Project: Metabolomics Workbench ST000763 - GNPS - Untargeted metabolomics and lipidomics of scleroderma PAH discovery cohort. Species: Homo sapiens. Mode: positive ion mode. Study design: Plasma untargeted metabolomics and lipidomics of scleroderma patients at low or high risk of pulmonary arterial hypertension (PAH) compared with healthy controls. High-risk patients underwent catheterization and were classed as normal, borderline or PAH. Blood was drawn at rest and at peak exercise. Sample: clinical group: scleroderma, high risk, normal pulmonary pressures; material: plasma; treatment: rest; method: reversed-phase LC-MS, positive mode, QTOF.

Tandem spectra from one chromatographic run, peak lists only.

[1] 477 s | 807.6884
807.6898 ... 10000,
748.6124 ... 1925,
624.6227 ... 584,
388.2902 ... 239,
387.2897 ... 181,
184.0726 ... 146,
420.3250 ... 132,
666.5930 ... 99,
624.5679 ... 88,
421.3271 ... 72,
594.6075 ... 69,
618.6155 ... 67,
748.4892 ... 63,
600.6060 ... 57,
624.5017 ... 57

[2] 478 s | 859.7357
801.6835 ... 10000,
184.0732 ... 1957,
783.6763 ... 138

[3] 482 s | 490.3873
490.3861 ... 10000,
100.1129 ... 5298,
83.0874 ... 634,
391.2794 ... 504,
149.0247 ... 388,
88.1137 ... 299,
407.2296 ... 257,
473.3051 ... 138,
99.0935 ... 127,
84.0838 ... 88

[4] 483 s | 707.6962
707.7020 ... 10000,
88.1133 ... 2651,
602.5883 ... 1493,
620.5964 ... 566,
262.2527 ... 234,
584.5898 ... 85,
584.5682 ... 75,
630.6116 ... 58,
579.5422 ... 56

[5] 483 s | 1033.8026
643.5301 ... 10000,
1033.8132 ... 8691,
643.5807 ... 4138,
413.2650 ... 4126,
642.5801 ... 3081,
414.2754 ... 138

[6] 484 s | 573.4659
573.4640 ... 10000,
59.0636 ... 3140,
102.1278 ... 319

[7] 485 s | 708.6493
88.1127 ... 10000,
663.4502 ... 4078,
603.5927 ... 3475,
551.3239 ... 1721,
602.5919 ... 1170,
607.3987 ... 1095,
89.1160 ... 1042,
495.2704 ... 1019,
621.6036 ... 761,
621.5872 ... 475,
280.2670 ... 383,
607.3663 ... 376,
664.5508 ... 295,
651.2000 ... 292,
593.5065 ... 279,
414.2763 ... 233,
413.2659 ... 233,
690.5403 ... 201

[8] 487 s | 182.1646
182.1628 ... 10000,
84.0813 ... 2832,
101.1116 ... 1527,
99.0888 ... 1511,
123.0125 ... 1036,
121.1303 ... 1028,
58.0722 ... 890,
122.0696 ... 775,
140.0852 ... 553,
140.0952 ... 553,
99.0955 ... 465,
57.0437 ... 176

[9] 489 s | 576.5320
576.5322 ... 10000,
559.3790 ... 5347,
559.3928 ... 909,
133.0885 ... 739,
102.1262 ... 583,
59.0639 ... 394,
559.4034 ... 303

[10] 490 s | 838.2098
779.6097 ... 10000,
778.6080 ... 9615,
654.6152 ... 6244,
655.6180 ... 4215

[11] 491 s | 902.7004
902.6951 ... 10000,
815.6977 ... 2734,
184.0735 ... 1076,
843.6129 ... 533,
844.6777 ... 193,
719.6272 ... 111,
842.6207 ... 53

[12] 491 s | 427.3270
427.3283 ... 10000,
418.3236 ... 2211,
264.2697 ... 1104,
162.9463 ... 1080,
406.3279 ... 356,
88.1124 ... 331,
86.1023 ... 266,
185.1141 ... 165,
324.1667 ... 159,
308.2112 ... 155,
410.2085 ... 134,
392.2403 ... 131,
222.0194 ... 115,
184.0836 ... 90,
322.2130 ... 79,
60.0883 ... 68,
295.2031 ... 57,
93.0719 ... 53

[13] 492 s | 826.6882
815.7019 ... 10000,
778.6048 ... 3179,
184.0728 ... 2903,
654.6172 ... 1251,
816.7089 ... 533,
797.6964 ... 211,
655.6086 ... 111,
808.6695 ... 104,
436.3373 ... 100

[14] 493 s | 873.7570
815.7027 ... 10000,
873.7510 ... 2097,
184.0740 ... 1611,
786.6039 ... 265,
814.5808 ... 146

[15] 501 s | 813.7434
795.6898 ... 10000,
633.6376 ... 4380,
264.2685 ... 1254,
615.6268 ... 1248,
265.2717 ... 845,
632.6335 ... 755,
651.6472 ... 715,
184.0723 ... 398,
617.6407 ... 230,
614.6228 ... 197,
603.6271 ... 177,
282.2787 ... 142,
650.6429 ... 117

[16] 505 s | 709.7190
709.7173 ... 10000,
88.1135 ... 3818,
604.6033 ... 2109,
622.6133 ... 883,
264.2688 ... 397,
586.5905 ... 162,
632.6246 ... 89,
622.4554 ... 65,
707.4587 ... 62,
282.2799 ... 54

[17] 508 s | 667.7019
604.6024 ... 10000,
632.5682 ... 8717,
622.6141 ... 4392,
368.3228 ... 2632,
340.2924 ... 2039,
367.3229 ... 1905,
339.2877 ... 1890,
649.6307 ... 1587,
236.2371 ... 1543,
264.2683 ... 1325,
650.5764 ... 886,
586.6004 ... 872,
282.2761 ... 328,
88.1138 ... 327,
370.3497 ... 298,
254.2474 ... 279,
369.3508 ... 263,
580.6122 ... 257

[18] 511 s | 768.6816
768.6810 ... 10000,
282.2767 ... 4655,
389.3035 ... 4196,
88.1132 ... 1507,
184.0735 ... 1201,
627.5403 ... 806,
627.5181 ... 571,
310.3087 ... 432,
750.5618 ... 318,
686.5912 ... 310,
579.5384 ... 306,
495.4099 ... 302,
751.5502 ... 252,
709.4877 ... 210,
708.5705 ... 210,
514.3464 ... 209,
750.5432 ... 180,
709.5280 ... 175

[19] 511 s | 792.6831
310.3077 ... 10000,
603.5322 ... 6733,
385.2691 ... 5312,
493.3820 ... 4816,
491.3815 ... 4202,
607.5574 ... 3021,
774.5356 ... 2869,
519.4041 ... 2692,
184.0750 ... 2464,
88.1129 ... 2233,
495.3941 ... 2060,
577.5238 ... 1948,
732.6275 ... 1909,
651.5392 ... 1755,
775.6035 ... 1718,
493.4023 ... 1566,
641.5332 ... 1518,
733.5002 ... 1337

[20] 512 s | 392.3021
149.0233 ... 10000,
150.0268 ... 4976,
167.0341 ... 1361,
280.1635 ... 858,
168.0385 ... 677,
279.1606 ... 359,
71.0875 ... 315,
262.1519 ... 264,
113.1339 ... 238,
57.0739 ... 213,
261.1503 ... 179,
121.0304 ... 154,
114.1357 ... 144,
72.0909 ... 108

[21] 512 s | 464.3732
464.3747 ... 10000,
74.0982 ... 7256,
447.1122 ... 1660,
431.1194 ... 940,
88.1145 ... 898,
381.2141 ... 707,
343.0136 ... 447,
434.3417 ... 378,
431.0887 ... 376,
342.9988 ... 335,
310.1435 ... 213,
162.9424 ... 154,
419.3193 ... 124,
417.3130 ... 123

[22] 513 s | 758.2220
758.2196 ... 10000,
281.0518 ... 1005,
184.0728 ... 932,
341.0197 ... 715,
429.0923 ... 623,
355.0681 ... 476,
503.0976 ... 436,
415.0365 ... 412,
503.1190 ... 326,
147.0652 ... 215,
503.1383 ... 178,
326.9648 ... 146,
755.8259 ... 135,
266.9969 ... 129,
221.0788 ... 128,
207.0289 ... 114,
221.0923 ... 103,
475.0427 ... 99

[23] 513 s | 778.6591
778.6628 ... 10000,
743.6215 ... 9980,
473.3296 ... 3115,
221.0469 ... 1985,
725.6103 ... 1378,
761.6187 ... 1351,
760.6682 ... 681,
461.3020 ... 469,
491.3359 ... 428,
209.0106 ... 406,
237.0411 ... 392,
713.5781 ... 371,
579.5364 ... 334,
193.0142 ... 319,
461.2792 ... 291,
489.3198 ... 273,
88.1131 ... 167,
235.0235 ... 166

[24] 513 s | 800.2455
800.2354 ... 10000,
800.2543 ... 6215,
659.6346 ... 5645,
184.0709 ... 1883,
769.1227 ... 642,
59.0624 ... 343

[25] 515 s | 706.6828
706.6812 ... 10000,
385.3478 ... 1263,
59.0629 ... 864,
689.5765 ... 412,
630.6157 ... 252,
629.5283 ... 209,
367.3378 ... 202,
671.5660 ... 191,
339.2890 ... 189,
333.2802 ... 163,
648.6277 ... 127,
262.2496 ... 75,
607.6304 ... 57,
591.5211 ... 55,
591.5679 ... 55,
704.4183 ... 53,
688.6505 ... 53

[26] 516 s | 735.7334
735.7319 ... 10000,
88.1136 ... 2057,
618.6180 ... 1562,
630.6201 ... 1148,
648.6317 ... 662,
636.6271 ... 432,
264.2698 ... 303,
282.2793 ... 202,
718.5401 ... 180,
600.6129 ... 164,
262.2531 ... 160,
339.2891 ... 146,
184.0733 ... 113,
644.6375 ... 82,
612.5991 ... 63

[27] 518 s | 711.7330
711.7272 ... 10000,
648.6222 ... 2737,
620.6288 ... 1879,
88.1126 ... 1871,
666.6406 ... 745,
638.6385 ... 741,
264.2680 ... 681,
624.6334 ... 663,
630.6135 ... 625,
618.6107 ... 521,
602.6154 ... 377,
327.2331 ... 370,
606.6348 ... 367,
74.0991 ... 311,
619.6331 ... 278,
419.3298 ... 257,
624.6161 ... 227,
343.2470 ... 207

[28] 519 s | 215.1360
154.9798 ... 10000,
113.9505 ... 9839,
173.1292 ... 4243,
174.0063 ... 1902,
131.0810 ... 1699,
131.9623 ... 1537,
89.0360 ... 1453,
128.0932 ... 1324,
155.9915 ... 1096,
69.9632 ... 979,
198.1435 ... 824,
156.0802 ... 731,
173.0952 ... 641,
102.0917 ... 493,
98.9724 ... 485,
127.0910 ... 440,
71.9402 ... 284,
113.0360 ... 207

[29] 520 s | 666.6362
648.6277 ... 10000,
666.6370 ... 5620,
264.2668 ... 3323,
630.6096 ... 2451,
631.5683 ... 1849,
618.6133 ... 1309,
252.2660 ... 885,
369.3476 ... 809,
339.2961 ... 781,
630.6399 ... 763,
282.2795 ... 649,
367.3227 ... 479,
617.5865 ... 396,
649.5519 ... 290,
631.5256 ... 286,
384.3841 ... 178,
649.6386 ... 174,
642.6221 ... 173

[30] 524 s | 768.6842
768.6838 ... 10000,
88.1128 ... 1377,
579.5334 ... 588,
495.4038 ... 481,
467.3724 ... 458,
627.5287 ... 407,
184.0720 ... 334,
310.3100 ... 323,
361.2680 ... 156,
751.5431 ... 84,
733.6597 ... 83,
709.5186 ... 82,
750.5420 ... 79,
308.2924 ... 74,
89.1170 ... 72,
653.5511 ... 67,
563.5317 ... 52

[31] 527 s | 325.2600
88.1135 ... 10000,
325.2587 ... 4727,
208.1652 ... 1466,
238.1543 ... 1292,
242.1805 ... 1116,
196.1495 ... 1004,
266.1883 ... 780,
308.1566 ... 629,
84.0863 ... 438,
283.1670 ... 402,
283.1806 ... 402,
264.9922 ... 389,
265.1186 ... 389,
224.1430 ... 358,
224.1789 ... 358,
181.0633 ... 322,
139.0245 ... 282,
127.0889 ... 269

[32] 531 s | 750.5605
750.5576 ... 10000,
633.6351 ... 6245,
651.6456 ... 1882,
632.6328 ... 1118,
264.2679 ... 983,
101.1085 ... 793,
88.1136 ... 652,
265.2732 ... 584,
615.6245 ... 559,
650.6443 ... 369,
282.2786 ... 362,
433.3580 ... 207,
434.3566 ... 192,
672.6260 ... 152,
283.2819 ... 119,
432.3521 ... 114,
733.5189 ... 100,
252.2686 ... 98

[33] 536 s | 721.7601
721.7527 ... 10000,
88.1133 ... 2839,
634.6492 ... 1229,
580.5400 ... 741,
451.2221 ... 321,
676.6633 ... 223,
658.6335 ... 201,
658.6533 ... 198,
370.3549 ... 154,
424.3765 ... 129,
369.3565 ... 126,
266.2823 ... 113,
616.6498 ... 107,
59.0643 ... 106,
606.5581 ... 104,
264.2721 ... 102,
704.6849 ... 93,
184.0726 ... 91

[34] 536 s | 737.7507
737.7494 ... 10000,
88.1132 ... 2251,
632.6322 ... 1444,
702.5740 ... 1326,
650.6458 ... 931,
579.5369 ... 692,
432.2862 ... 389,
264.2715 ... 242,
431.2864 ... 214,
179.0002 ... 196,
684.5741 ... 185,
720.5688 ... 180,
433.2539 ... 112,
735.3873 ... 106,
180.0024 ... 94,
614.6215 ... 92,
646.6486 ... 87,
59.0640 ... 81

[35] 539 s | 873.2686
873.2678 ... 10000,
786.6019 ... 1445,
59.0629 ... 557,
184.0734 ... 331,
785.5723 ... 156,
815.7060 ... 131,
813.4297 ... 127,
813.1278 ... 95,
813.5792 ... 95,
687.6543 ... 87,
717.3770 ... 82,
855.7263 ... 81

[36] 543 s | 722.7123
722.7138 ... 10000,
59.0630 ... 891,
607.5672 ... 476,
369.3529 ... 475,
646.6539 ... 286,
704.6853 ... 185,
581.5439 ... 83,
264.2690 ... 81,
522.5241 ... 81,
664.6638 ... 74,
579.5447 ... 70,
705.5101 ... 68,
449.3601 ... 65,
452.2244 ... 56,
686.6550 ... 53,
579.5224 ... 53,
423.3830 ... 52,
671.5787 ... 52

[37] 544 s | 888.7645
853.7275 ... 10000,
888.7595 ... 7422,
597.4863 ... 1389,
575.5050 ... 1105,
591.4883 ... 519,
573.4891 ... 519,
835.7196 ... 461,
590.4860 ... 445,
571.4706 ... 407,
601.5174 ... 394,
787.6018 ... 329,
871.7330 ... 310,
577.5229 ... 277,
589.4785 ... 248,
261.2216 ... 214,
599.5006 ... 213,
603.5229 ... 211,
588.4651 ... 171

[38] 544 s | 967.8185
967.8079 ... 10000,
184.0730 ... 1143,
880.7087 ... 186,
685.5620 ... 142,
909.7402 ... 105,
686.6388 ... 84,
949.8126 ... 84,
907.6530 ... 56,
711.5799 ... 52,
685.4808 ... 51

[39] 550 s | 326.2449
88.1133 ... 10000,
326.2434 ... 6406,
266.2048 ... 1890,
225.1221 ... 1738,
309.2334 ... 1697,
59.0536 ... 1187,
127.0868 ... 870,
284.1985 ... 868,
239.1570 ... 796,
102.1291 ... 780,
224.1080 ... 770,
243.1868 ... 602,
239.1733 ... 597,
225.0930 ... 579,
183.1099 ... 522,
100.0424 ... 515,
159.1087 ... 487,
309.2203 ... 453

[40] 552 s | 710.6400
710.6419 ... 10000,
369.3530 ... 2590,
692.6887 ... 1244,
411.3468 ... 684,
437.3623 ... 425,
577.5211 ... 345,
367.3371 ... 339,
605.5506 ... 233,
647.5764 ... 185,
675.5975 ... 159,
521.4573 ... 130,
409.3371 ... 106,
674.6938 ... 105,
549.4977 ... 104,
439.3812 ... 101,
395.3722 ... 76,
493.4178 ... 74,
493.4422 ... 74

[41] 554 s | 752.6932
752.6874 ... 10000,
88.1125 ... 2498,
361.2721 ... 116,
369.3559 ... 111,
661.6554 ... 75,
664.6865 ... 66,
392.2901 ... 57

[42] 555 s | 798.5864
391.2861 ... 10000,
798.5862 ... 4094,
149.0226 ... 1930,
279.1606 ... 767,
167.0332 ... 600,
680.6229 ... 398,
738.5864 ... 353,
261.1504 ... 352,
780.7222 ... 347,
408.3069 ... 274,
113.1316 ... 234,
542.4974 ... 228,
781.5688 ... 216,
518.4927 ... 189,
184.0717 ... 179,
453.4033 ... 148,
765.5140 ... 125,
740.6364 ... 123

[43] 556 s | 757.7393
757.7455 ... 10000,
697.5921 ... 3075,
100.1144 ... 1648,
669.5572 ... 1235,
337.2406 ... 968,
338.2481 ... 900,
184.0749 ... 777,
740.5992 ... 584,
699.5132 ... 253,
416.3151 ... 243,
637.5388 ... 121,
574.5007 ... 114,
83.0892 ... 109,
88.1141 ... 101,
417.3236 ... 97,
185.0805 ... 97

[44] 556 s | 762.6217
680.6232 ... 10000,
465.3941 ... 6645,
601.5181 ... 4328,
463.3810 ... 4291,
184.0724 ... 2015,
517.4224 ... 1796,
745.6335 ... 1553,
547.4740 ... 1515,
491.4134 ... 1425,
545.4554 ... 1105,
573.4875 ... 1076,
467.4058 ... 863,
702.6033 ... 597,
489.3991 ... 435,
727.6236 ... 340,
579.5252 ... 319,
702.5731 ... 263,
493.4203 ... 261

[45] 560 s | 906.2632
906.2587 ... 10000,
429.0884 ... 1737,
355.0705 ... 1180,
341.0177 ... 501,
281.0509 ... 373,
221.0841 ... 354,
503.1089 ... 173,
295.1038 ... 144,
889.2367 ... 143,
207.0331 ... 117,
415.0370 ... 100,
267.0000 ... 82,
147.0650 ... 60,
577.1277 ... 60,
369.1218 ... 58,
489.0551 ... 55

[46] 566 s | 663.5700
663.5619 ... 10000,
369.3510 ... 4783,
295.2248 ... 1681,
607.3935 ... 997,
551.3289 ... 743,
277.2149 ... 710,
495.2696 ... 547,
562.3984 ... 457,
576.4202 ... 437,
294.2121 ... 247,
439.1982 ... 220,
161.1328 ... 179,
147.1163 ... 170,
287.2722 ... 162,
179.1431 ... 160,
243.2108 ... 158,
383.1361 ... 127,
293.2131 ... 126

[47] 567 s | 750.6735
88.1130 ... 10000,
549.4878 ... 2269,
715.5912 ... 1780,
715.6885 ... 1317,
732.6746 ... 863,
451.3848 ... 843,
479.4102 ... 631,
151.0750 ... 529,
577.5119 ... 524,
732.7293 ... 485,
505.4215 ... 465,
748.2255 ... 459,
748.3128 ... 459,
191.1079 ... 448,
709.3888 ... 447,
563.4940 ... 438,
563.5123 ... 425,
477.3972 ... 416

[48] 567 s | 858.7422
547.4716 ... 10000,
549.4888 ... 7930,
841.6913 ... 3971,
575.5051 ... 3456,
763.5063 ... 1658,
793.5560 ... 1550,
775.5462 ... 983,
599.5002 ... 862,
571.4706 ... 645,
545.4568 ... 630,
823.6121 ... 624,
573.4883 ... 594,
773.6202 ... 569,
585.4570 ... 508,
88.1128 ... 454,
823.6842 ... 421,
615.4994 ... 420,
313.2707 ... 399

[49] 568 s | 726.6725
726.6716 ... 10000,
88.1131 ... 1238,
481.4197 ... 399,
495.4341 ... 381,
467.4057 ... 358,
509.4528 ... 316,
495.4668 ... 253,
326.3182 ... 222,
667.4825 ... 196,
709.6647 ... 101,
685.3987 ... 99,
685.4338 ... 74,
441.4120 ... 60,
327.3143 ... 51,
327.3283 ... 51

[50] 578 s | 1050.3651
1050.3541 ... 10000,
184.0726 ... 4246,
88.1141 ... 2221,
1015.8180 ... 1405,
822.6640 ... 1244,
821.6440 ... 758,
1032.8608 ... 756,
793.6835 ... 745,
1031.9136 ... 661,
937.5500 ... 630,
983.7982 ... 461,
795.6628 ... 435,
794.6619 ... 414,
1032.9126 ... 378,
999.8189 ... 372,
990.5431 ... 370,
983.7362 ... 369,
969.4763 ... 366

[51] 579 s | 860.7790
549.4884 ... 10000,
843.7061 ... 1838,
575.5013 ... 1290,
587.4631 ... 311,
577.5187 ... 284,
573.4929 ... 219,
88.1143 ... 194,
547.4716 ... 186,
615.4996 ... 169,
589.4785 ... 161,
561.4518 ... 156,
313.2720 ... 112

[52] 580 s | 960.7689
649.5204 ... 10000,
925.7882 ... 5391,
943.7374 ... 3290,
943.7900 ... 3007,
615.4953 ... 1563,
651.5427 ... 1308,
943.8338 ... 1301,
673.5042 ... 933,
88.1131 ... 885,
823.4764 ... 817,
647.5101 ... 797,
943.6595 ... 656,
823.4412 ... 613,
601.5192 ... 559,
925.7172 ... 520,
339.2917 ... 485,
942.5814 ... 459,
691.5414 ... 449

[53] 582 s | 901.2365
901.2313 ... 10000,
596.7722 ... 2319,
612.8865 ... 1831,
597.7775 ... 1454,
613.9056 ... 514,
892.7178 ... 437,
595.7644 ... 415,
611.8707 ... 222,
573.4782 ... 198,
598.7966 ... 156,
611.8897 ... 105,
597.4929 ... 104,
102.1293 ... 93,
595.7834 ... 86,
743.5842 ... 77,
601.5292 ... 69,
595.4601 ... 69,
875.7044 ... 63

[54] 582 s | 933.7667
933.7589 ... 10000,
848.6811 ... 1403,
59.0631 ... 391,
359.1466 ... 80

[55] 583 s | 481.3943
88.1128 ... 10000,
89.1160 ... 7362,
413.2702 ... 3868,
356.0710 ... 1347,
102.1324 ... 704,
464.3799 ... 512,
394.1905 ... 472,
380.2405 ... 464,
90.1229 ... 435,
132.1388 ... 273

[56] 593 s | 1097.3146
1097.3270 ... 10000,
924.6948 ... 1069,
1037.6569 ... 849

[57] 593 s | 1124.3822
1124.3851 ... 10000,
88.1133 ... 1550,
1106.9194 ... 1331,
899.7490 ... 1096,
1106.6444 ... 694,
1064.7446 ... 681,
1106.3721 ... 347,
1080.6324 ... 343,
1106.9801 ... 173,
850.6934 ... 152

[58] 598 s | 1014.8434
1014.8531 ... 10000,
954.7082 ... 2496,
88.1133 ... 2251,
997.6959 ... 1346,
929.7416 ... 1300,
955.6776 ... 833,
937.7751 ... 687,
877.7181 ... 532,
850.7118 ... 524,
116.1438 ... 363,
997.7944 ... 284,
978.7244 ... 281,
955.6453 ... 278,
954.6594 ... 277,
949.7032 ... 277,
925.5532 ... 273,
997.7294 ... 142,
701.4498 ... 119

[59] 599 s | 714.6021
369.3529 ... 10000,
714.6059 ... 5586,
367.3385 ... 2593,
385.3473 ... 1478,
161.1354 ... 284,
175.1487 ... 274,
241.1953 ... 226,
243.2135 ... 217,
147.1172 ... 210,
203.1804 ... 208,
135.1167 ... 200,
189.1621 ... 181,
368.3443 ... 157,
215.1818 ... 156,
287.2769 ... 140,
247.2422 ... 136,
233.2265 ... 134,
193.1976 ... 134

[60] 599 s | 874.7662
874.7678 ... 10000,
857.7354 ... 1373,
576.4984 ... 1103,
577.5063 ... 1016,
601.5022 ... 894,
575.4927 ... 831,
600.4968 ... 712,
578.5142 ... 602,
574.4895 ... 453,
602.5157 ... 438,
579.5183 ... 367,
603.5160 ... 354,
599.4944 ... 340,
839.7263 ... 175,
598.4897 ... 158,
573.4745 ... 111,
604.5323 ... 69,
605.5419 ... 63

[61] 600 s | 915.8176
604.5367 ... 10000,
603.5327 ... 5406,
898.7574 ... 2992,
88.1129 ... 534,
606.5543 ... 418,
616.4969 ... 364,
602.5156 ... 343,
578.5221 ... 318,
605.5524 ... 214,
615.4941 ... 190,
600.5013 ... 179,
614.4927 ... 176,
577.5150 ... 172,
637.4244 ... 147,
601.5172 ... 139,
897.7366 ... 128,
575.5083 ... 126,
613.4799 ... 121

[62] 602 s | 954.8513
954.8460 ... 10000,
102.1286 ... 2349,
901.7258 ... 97,
937.7333 ... 93,
100.1129 ... 79,
847.5459 ... 69

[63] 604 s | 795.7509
522.4611 ... 10000,
496.4456 ... 9128,
578.5236 ... 8842,
495.4417 ... 5670,
521.4567 ... 5389,
550.4931 ... 3656,
577.5211 ... 3226,
524.4765 ... 2322,
549.4893 ... 1566,
523.4738 ... 1167,
552.5081 ... 652,
778.7001 ... 399,
494.4290 ... 294,
551.5052 ... 290,
793.1847 ... 240,
606.5505 ... 230,
493.4236 ... 191

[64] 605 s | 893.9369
88.1138 ... 10000,
828.6688 ... 9634,
858.7125 ... 8633,
578.5190 ... 4935,
579.5244 ... 3372,
577.5162 ... 3321,
89.1164 ... 3009,
876.7462 ... 2992,
580.5258 ... 2842,
606.5466 ... 2287,
825.7035 ... 2227,
576.5019 ... 2139,
575.5041 ... 2038,
576.3718 ... 1959,
521.4573 ... 1753,
603.5392 ... 1664,
547.4757 ... 1612,
523.4699 ... 1542

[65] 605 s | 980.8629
980.8578 ... 10000,
102.1286 ... 2103,
963.7277 ... 1271,
655.4921 ... 206,
601.5184 ... 165,
945.8123 ... 121,
625.5167 ... 112,
100.1131 ... 94,
962.9020 ... 85,
599.5035 ... 78,
927.7985 ... 74,
291.2309 ... 58,
962.6874 ... 51,
962.8494 ... 51

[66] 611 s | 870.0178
599.5137 ... 10000,
575.4958 ... 9798,
265.2758 ... 5987,
855.7250 ... 5975,
852.7034 ... 3578,
264.2655 ... 3319,
587.5939 ... 2971,
782.5628 ... 2286,
588.5951 ... 1982

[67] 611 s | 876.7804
876.7821 ... 10000,
578.5139 ... 1904,
577.5088 ... 1685,
602.5123 ... 1453,
859.7561 ... 1445,
579.5168 ... 1321,
603.5169 ... 1041,
576.5013 ... 950,
601.5084 ... 740,
575.4936 ... 347,
600.5071 ... 323,
580.5284 ... 187,
604.5347 ... 155,
841.7546 ... 132,
605.5319 ... 130,
581.5296 ... 96,
574.4910 ... 82,
599.5004 ... 70

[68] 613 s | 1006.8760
1006.8788 ... 10000,
102.1287 ... 2249,
601.5107 ... 104,
599.5099 ... 97,
88.1123 ... 83,
946.6616 ... 58,
946.6918 ... 51,
921.7399 ... 50

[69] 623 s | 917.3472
612.8846 ... 10000,
917.3439 ... 9580,
613.8912 ... 7578,
611.8803 ... 2150,
614.8966 ... 1381,
914.4160 ... 200,
610.8734 ... 145,
610.9296 ... 129

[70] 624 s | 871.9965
854.8209 ... 10000,
574.5894 ... 8566,
573.4828 ... 5827,
576.5140 ... 4381,
572.5829 ... 3380,
784.6002 ... 2983,
597.5046 ... 2973,
576.6119 ... 2921,
574.5020 ... 2474,
572.5670 ... 2183,
601.5118 ... 1864,
854.7207 ... 1778,
853.8750 ... 1777,
811.8125 ... 1300,
598.4867 ... 1116,
598.5057 ... 1116,
250.2518 ... 945,
599.4988 ... 745

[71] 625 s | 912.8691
894.8633 ... 10000,
591.5349 ... 3502,
609.8666 ... 3082,
608.8602 ... 3061,
610.8735 ... 2502,
611.8790 ... 1766,
614.6237 ... 1270,
895.7720 ... 1161,
613.5181 ... 1139,
264.2687 ... 1107,
625.5197 ... 1055,
612.8834 ... 1046,
603.5316 ... 599,
615.5352 ... 504,
612.6036 ... 485,
613.8918 ... 460,
607.8557 ... 459,
589.5223 ... 448

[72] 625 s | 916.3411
916.3401 ... 10000,
613.8928 ... 7363,
611.8796 ... 6343,
612.8867 ... 5898,
610.8726 ... 764,
614.8945 ... 327,
913.4065 ... 98

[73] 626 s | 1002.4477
1002.4422 ... 10000,
102.1282 ... 2135,
985.8373 ... 204,
655.5621 ... 144,
103.1313 ... 130,
653.5382 ... 128,
703.5521 ... 128,
897.8818 ... 107,
657.5580 ... 97,
627.5301 ... 93,
313.2534 ... 88,
601.5106 ... 88,
60.0815 ... 84,
947.7324 ... 83,
917.7662 ... 72,
705.5760 ... 69,
985.7961 ... 62,
88.1117 ... 60

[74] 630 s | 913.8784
633.6362 ... 10000,
913.8785 ... 4979,
632.6317 ... 3938,
895.8696 ... 2398,
631.6210 ... 1701,
264.2691 ... 1644,
855.7386 ... 1517,
592.5421 ... 1418,
630.6121 ... 1028,
615.6297 ... 994,
565.5145 ... 993,
566.5234 ... 906,
610.8735 ... 865,
614.5198 ... 806,
616.5360 ... 702,
265.2752 ... 702,
896.7823 ... 661,
614.6216 ... 651
